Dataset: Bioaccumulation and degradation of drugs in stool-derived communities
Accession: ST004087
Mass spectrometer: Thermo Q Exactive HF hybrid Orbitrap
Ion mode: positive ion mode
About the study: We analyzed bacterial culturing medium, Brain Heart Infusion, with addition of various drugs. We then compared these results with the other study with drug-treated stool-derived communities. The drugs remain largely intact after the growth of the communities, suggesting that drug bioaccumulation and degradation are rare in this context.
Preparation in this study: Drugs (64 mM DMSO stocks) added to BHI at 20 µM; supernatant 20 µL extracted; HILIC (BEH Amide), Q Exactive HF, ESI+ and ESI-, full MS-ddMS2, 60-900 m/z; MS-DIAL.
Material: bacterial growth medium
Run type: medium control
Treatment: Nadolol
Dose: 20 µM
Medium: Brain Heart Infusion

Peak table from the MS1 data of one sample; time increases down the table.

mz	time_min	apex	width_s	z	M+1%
306.0272	0.98	5.2e5	4	-	-
205.1265	0.98	4.1e5	5	-	-
87.0445	0.98	4.0e5	6	-	-
190.1073	0.99	3.0e6	6	1	11
85.0400	0.99	1.4e6	6	-	-
100.0396	0.99	5.7e5	3	-	-
287.2077	1.00	1.4e6	10	-	-
205.0642	1.00	1.1e6	8	-	-
157.0972	1.00	1.1e6	6	-	-
163.0866	1.00	8.6e5	8	-	-
249.1234	1.00	8.5e5	8	-	-
151.0424	1.00	8.3e5	4	-	-
133.0318	1.00	7.9e5	4	-	-
60.5368	1.00	7.3e5	10	-	-
60.5378	1.00	5.3e5	10	-	-
256.0097	1.00	5.2e5	5	-	-
369.1653	1.00	3.4e5	6	-	-
313.1759	1.00	3.3e5	8	-	-
356.2180	1.00	3.7e6	6	1	21
213.9797	1.00	3.7e6	6	-	-
154.9902	1.00	1.8e6	11	-	-
133.1053	1.00	1.5e6	9	-	-
414.0958	1.00	1.1e6	4	-	-
505.2747	1.00	1.0e6	7	1	28
269.1495	1.00	8.2e5	6	-	-
413.1121	1.00	6.5e5	4	-	-
371.0537	1.00	6.4e5	4	-	-
455.1226	1.00	6.4e5	5	-	-
373.2446	1.00	5.2e5	6	-	-
273.0167	1.00	5.1e5	7	-	-
233.0590	1.00	5.0e5	6	-	-
270.0949	1.00	4.8e5	12	-	-
253.0110	1.00	3.5e5	6	-	-
129.1023	1.01	2.4e6	4	1	8
434.2455	1.01	5.7e5	7	-	-
268.1179	1.01	5.4e5	6	-	-
449.2164	1.01	5.1e5	11	-	-
390.2023	1.01	4.3e5	8	-	-
357.0379	1.02	2.0e6	5	-	-
398.0645	1.02	1.6e6	5	1	16
298.1162	1.02	1.3e6	6	-	-
200.0918	1.02	1.2e6	9	-	-
224.1182	1.02	9.1e5	8	-	-
291.9935	1.02	7.8e5	5	-	-
378.2008	1.02	6.9e5	6	-	-
228.1235	1.02	6.1e5	10	-	-
345.0382	1.02	6.0e5	5	-	-
173.0921	1.02	5.8e5	6	-	-
107.0606	1.02	5.1e5	6	-	-
291.1340	1.02	4.4e5	5	-	-
368.1583	1.02	4.3e5	6	-	-
470.1698	1.02	4.1e5	4	-	-
144.1383	1.02	3.9e5	10	-	-
79.0092	1.02	3.7e5	7	-	-
169.0794	1.02	2.4e6	6	-	-
257.1496	1.02	2.1e6	11	1	16
259.1077	1.02	1.3e6	7	1	17
300.1918	1.02	1.2e6	9	-	-
386.0645	1.02	1.0e6	5	-	-
231.9903	1.02	9.4e5	5	-	-
456.3181	1.02	8.7e5	7	1	36
174.0761	1.02	7.3e5	7	-	-
144.0655	1.02	6.8e5	10	-	-
223.1076	1.02	6.4e5	7	-	-
257.0065	1.02	5.9e5	5	-	-
164.0740	1.02	5.1e5	5	-	-
362.1922	1.02	3.7e5	9	-	-
259.0021	1.02	3.4e5	4	-	-
231.1339	1.03	1.8e6	7	-	-
345.1657	1.03	1.1e6	7	-	-
217.1336	1.03	4.0e5	9	-	-
250.9672	1.03	3.5e5	6	-	-
239.1006	1.03	3.5e5	7	-	-
146.1176	1.04	2.7e6	4	-	-
433.2422	1.04	2.6e6	13	-	-
352.1843	1.04	1.8e6	8	1	16
184.0969	1.04	1.3e6	5	-	-
265.1910	1.04	1.0e6	6	-	-
472.3129	1.04	4.6e5	5	-	-
278.1221	1.04	4.3e5	4	-	-
372.0643	1.04	4.1e5	3	-	-
375.2602	1.04	3.9e5	9	-	-
469.3135	1.04	3.9e5	7	-	-
401.2756	1.04	3.8e5	4	-	-
449.2370	1.04	1.9e6	8	1	22
465.1069	1.04	6.0e5	3	-	-
465.2111	1.04	3.4e5	10	-	-
139.0502	1.05	1.5e6	4	-	-
188.0917	1.05	7.0e5	4	-	-
228.0867	1.05	7.0e5	6	-	-
154.0499	1.05	5.9e5	5	-	-
522.1647	1.05	4.2e5	3	-	-
127.0867	1.05	3.5e5	10	-	-
197.0923	1.06	3.3e6	7	1	10
140.0706	1.06	2.5e6	16	-	-
277.1183	1.06	1.5e6	5	-	-
236.1004	1.06	1.1e6	4	-	-
289.1756	1.06	8.4e5	9	-	-
212.1281	1.06	7.8e5	9	-	-
274.1759	1.06	6.9e5	10	-	-
